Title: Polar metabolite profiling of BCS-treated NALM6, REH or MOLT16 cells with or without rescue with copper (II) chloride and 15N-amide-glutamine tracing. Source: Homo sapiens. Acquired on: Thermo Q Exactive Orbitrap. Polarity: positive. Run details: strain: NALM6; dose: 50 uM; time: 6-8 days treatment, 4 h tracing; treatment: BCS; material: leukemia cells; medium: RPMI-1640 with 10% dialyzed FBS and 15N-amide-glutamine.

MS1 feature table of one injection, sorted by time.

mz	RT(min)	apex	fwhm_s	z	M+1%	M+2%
363.066	11.37	2.0e5	24	-	-	-
243.073	11.37	1.5e5	28	-	-	-
234.041	11.37	1.5e5	50	-	-	-
135.042	11.37	1.1e5	12	-	-	-
137.059	11.37	1.1e5	46	-	-	-
370.077	11.37	1.0e5	31	-	-	-
408.005	11.37	9.5e4	30	-	-	-
225.016	11.37	9.2e4	12	-	-	-
359.069	11.37	9.0e4	21	-	-	-
429.037	11.37	8.6e4	27	-	-	-
414.950	11.37	8.0e4	28	-	-	-
215.007	11.40	2.7e5	15	-	-	-
269.037	11.40	2.1e5	13	-	-	-
391.043	11.40	1.3e5	13	-	-	-
211.035	11.40	1.1e5	13	-	-	-
377.165	11.40	9.7e4	134	-	-	-
458.116	11.40	9.5e4	10	-	-	-
299.170	11.42	1.3e5	68	-	-	-
181.025	11.42	9.1e4	12	-	-	-
219.057	11.42	8.1e4	88	-	-	-
330.042	11.42	7.1e4	13	-	-	-
470.080	11.45	2.8e5	15	-	-	-
177.087	11.45	2.0e5	22	-	-	-
205.082	11.45	7.9e4	12	-	-	-
172.061	11.45	6.7e4	18	-	-	-
360.112	11.47	3.0e5	15	-	-	-
494.057	11.47	2.1e5	15	-	-	-
307.065	11.47	1.7e5	16	-	-	-
471.076	11.47	1.4e5	15	-	-	-
268.966	11.47	1.0e5	47	-	-	-
144.139	11.47	7.9e4	463	-	-	-
327.078	11.47	7.0e4	7	-	-	-
365.068	11.49	4.1e5	15	-	-	-
484.276	11.49	1.2e5	16	-	-	-
381.041	11.49	9.9e4	13	-	-	-
243.049	11.49	9.5e4	16	-	-	-
645.129	11.52	2.0e5	16	-	-	-
262.055	11.52	1.2e5	15	-	-	-
375.052	11.52	1.1e5	27	-	-	-
475.068	11.52	7.3e4	15	-	-	-
290.145	11.54	2.2e5	15	-	-	-
559.198	11.54	1.4e5	19	-	-	-
187.001	11.54	1.2e5	16	-	-	-
470.113	11.54	1.1e5	19	-	-	-
254.086	11.54	7.1e4	19	-	-	-
329.045	11.57	1.8e5	45	-	-	-
636.226	11.57	1.6e5	13	-	-	-
462.992	11.57	1.5e5	38	-	-	-
513.120	11.57	9.2e4	33	-	-	-
461.015	11.57	6.8e4	25	-	-	-
140.995	11.57	6.8e4	13	-	-	-
181.009	11.59	6.8e5	22	-	-	-
252.992	11.59	5.4e5	49	-	-	-
351.102	11.59	1.2e5	42	-	-	-
446.034	11.59	1.2e5	33	-	-	-
208.982	11.59	7.8e4	19	-	-	-
114.055	11.59	7.4e4	110	-	-	-
518.076	11.59	7.1e4	36	-	-	-
299.038	11.59	6.9e4	13	-	-	-
330.028	11.62	2.5e5	28	-	-	-
482.997	11.62	2.0e5	18	-	-	-
361.086	11.62	1.8e5	21	-	-	-
301.052	11.62	1.3e5	18	-	-	-
196.983	11.62	1.1e5	21	-	-	-
412.961	11.62	7.8e4	25	-	-	-
167.034	11.62	6.6e4	46	-	-	-
334.076	11.64	5.1e5	50	1	13	-
251.068	11.64	7.4e4	52	-	-	-
125.082	11.64	7.3e4	208	-	-	-
334.984	11.67	1.7e5	22	-	-	-
343.084	11.67	1.1e5	10	-	-	-
236.124	11.67	1.0e5	19	-	-	-
592.239	11.67	7.9e4	13	-	-	-
340.078	11.69	3.0e5	10	-	-	-
395.084	11.69	2.6e5	13	-	-	-
333.042	11.69	1.2e5	16	-	-	-
434.091	11.69	9.7e4	31	-	-	-
437.104	11.69	7.1e4	12	-	-	-
474.085	11.72	1.9e5	21	-	-	-
313.063	11.72	1.0e5	12	-	-	-
230.175	11.72	7.3e4	423	-	-	-
746.096	11.74	3.8e5	16	1	30	-
98.071	11.74	2.1e5	7	-	-	-
469.129	11.74	2.0e5	18	-	-	-
129.018	11.74	1.9e5	42	-	-	-
209.049	11.74	1.5e5	40	-	-	-
485.013	11.74	9.5e4	12	-	-	-
275.050	11.74	8.7e4	13	-	-	-
246.001	11.77	6.1e5	37	-	-	-
189.051	11.77	5.9e5	34	-	-	-
207.061	11.77	4.5e5	39	-	-	-
260.039	11.77	4.0e5	13	-	-	-
238.038	11.77	3.8e5	12	-	-	-
336.091	11.77	2.1e5	22	-	-	-
449.034	11.77	1.2e5	12	-	-	-
425.083	11.77	1.0e5	28	-	-	-
261.021	11.77	8.2e4	22	-	-	-
216.050	11.79	3.5e5	16	-	-	-
255.008	11.79	2.5e5	24	-	-	-
444.078	11.79	2.1e5	15	-	-	-
268.066	11.79	1.5e5	19	-	-	-
274.066	11.79	1.3e5	15	-	-	-
422.092	11.79	9.0e4	21	-	-	-
113.023	11.79	7.8e4	15	-	-	-
302.097	11.79	7.7e4	9	-	-	-
156.030	11.79	7.6e4	43	-	-	-
414.977	11.79	7.3e4	9	-	-	-
427.098	11.79	6.8e4	27	-	-	-
346.087	11.79	6.7e4	12	-	-	-
229.045	11.82	4.8e5	19	-	-	-
174.998	11.82	4.6e5	22	-	-	-
383.092	11.82	2.1e5	27	-	-	-
193.009	11.82	1.6e5	22	-	-	-
410.072	11.82	1.6e5	36	-	-	-
487.028	11.82	1.4e5	18	-	-	-
386.080	11.82	1.3e5	16	-	-	-
451.049	11.82	1.3e5	12	-	-	-
332.044	11.82	1.3e5	13	-	-	-
271.053	11.82	1.3e5	43	-	-	-
320.107	11.82	1.2e5	13	-	-	-
354.102	11.82	1.1e5	22	-	-	-
274.055	11.82	9.2e4	31	-	-	-
616.160	11.82	9.1e4	12	-	-	-
405.074	11.82	8.9e4	27	-	-	-
291.031	11.82	8.7e4	12	-	-	-
448.050	11.82	8.5e4	15	-	-	-
473.032	11.82	8.0e4	12	-	-	-
410.091	11.82	7.5e4	24	-	-	-
147.029	11.84	8.0e5	40	-	-	-
231.061	11.84	7.4e5	43	1	11	-
233.026	11.84	5.6e5	13	-	-	-
613.155	11.84	5.3e5	15	1	30	13
319.076	11.84	4.0e5	26	-	-	-
162.040	11.84	2.6e5	42	-	-	-
336.999	11.84	2.5e5	15	-	-	-
477.084	11.84	2.4e5	21	-	-	-
419.080	11.84	2.1e5	19	-	-	-
172.024	11.84	1.8e5	42	-	-	-
261.071	11.84	1.6e5	13	-	-	-
144.029	11.84	1.5e5	52	-	-	-
445.039	11.84	1.4e5	15	-	-	-
226.035	11.84	1.2e5	12	-	-	-
462.055	11.84	1.1e5	10	-	-	-
740.008	11.84	1.0e5	16	-	-	-
467.008	11.84	9.8e4	10	-	-	-
371.073	11.84	7.9e4	16	-	-	-
336.003	11.84	6.6e4	13	-	-	-
244.045	11.87	7.7e5	13	1	12	-
360.052	11.87	2.7e5	19	-	-	-
443.094	11.87	1.6e5	13	-	-	-
340.086	11.87	1.5e5	20	-	-	-
266.026	11.87	1.5e5	13	-	-	-
641.146	11.87	1.4e5	15	-	-	-
467.023	11.87	1.2e5	19	-	-	-
368.081	11.87	9.3e4	30	-	-	-
358.981	11.87	7.1e4	10	-	-	-
618.162	11.87	6.7e4	7	-	-	-
338.071	11.89	3.4e5	19	-	-	-
348.054	11.89	3.1e5	23	-	-	-
211.019	11.89	3.0e5	21	-	-	-
337.076	11.89	2.3e5	106	-	-	-
354.047	11.89	2.1e5	18	-	-	-
289.066	11.89	2.0e5	13	-	-	-
443.051	11.89	1.8e5	12	-	-	-
465.032	11.89	1.6e5	16	-	-	-
326.070	11.89	8.0e4	20	-	-	-
376.026	11.89	7.6e4	15	-	-	-
345.041	11.89	7.0e4	22	-	-	-
290.050	11.89	6.8e4	35	-	-	-
319.064	11.92	3.1e5	89	-	-	-
277.102	11.92	3.0e5	15	-	-	-
126.055	11.92	2.1e5	62	-	-	-
590.089	11.92	2.0e5	15	-	-	-
355.097	11.92	1.3e5	16	-	-	-
404.021	11.92	1.0e5	20	-	-	-
259.092	11.92	9.4e4	17	-	-	-
164.067	11.94	3.8e5	20	-	-	-
203.150	11.94	2.0e5	20	-	-	-
363.053	11.94	1.6e5	29	-	-	-
358.097	11.94	1.2e5	23	-	-	-
476.078	11.94	1.2e5	12	-	-	-
82.014	11.94	8.1e4	15	-	-	-
172.061	11.94	7.7e4	21	-	-	-
286.054	11.94	6.7e4	53	-	-	-
228.975	11.94	6.7e4	11	-	-	-
454.096	11.97	6.1e5	14	1	17	14
388.047	11.97	5.7e5	17	1	14	-
123.041	11.97	4.8e5	20	1	11	16
195.025	11.97	3.1e5	14	-	-	-
144.066	11.97	2.0e5	80	-	-	-
269.037	11.97	2.0e5	13	-	-	-
156.991	11.97	1.0e5	14	-	-	-
270.058	11.97	9.1e4	14	-	-	-
236.051	11.97	7.7e4	14	-	-	-
124.087	11.99	8.3e5	6	-	-	-
352.086	11.99	3.1e5	42	-	-	-
248.076	11.99	2.7e5	17	-	-	-
344.057	11.99	1.6e5	20	-	-	-
163.080	12.02	1.6e5	44	-	-	-
181.090	12.04	2.0e5	47	-	-	-
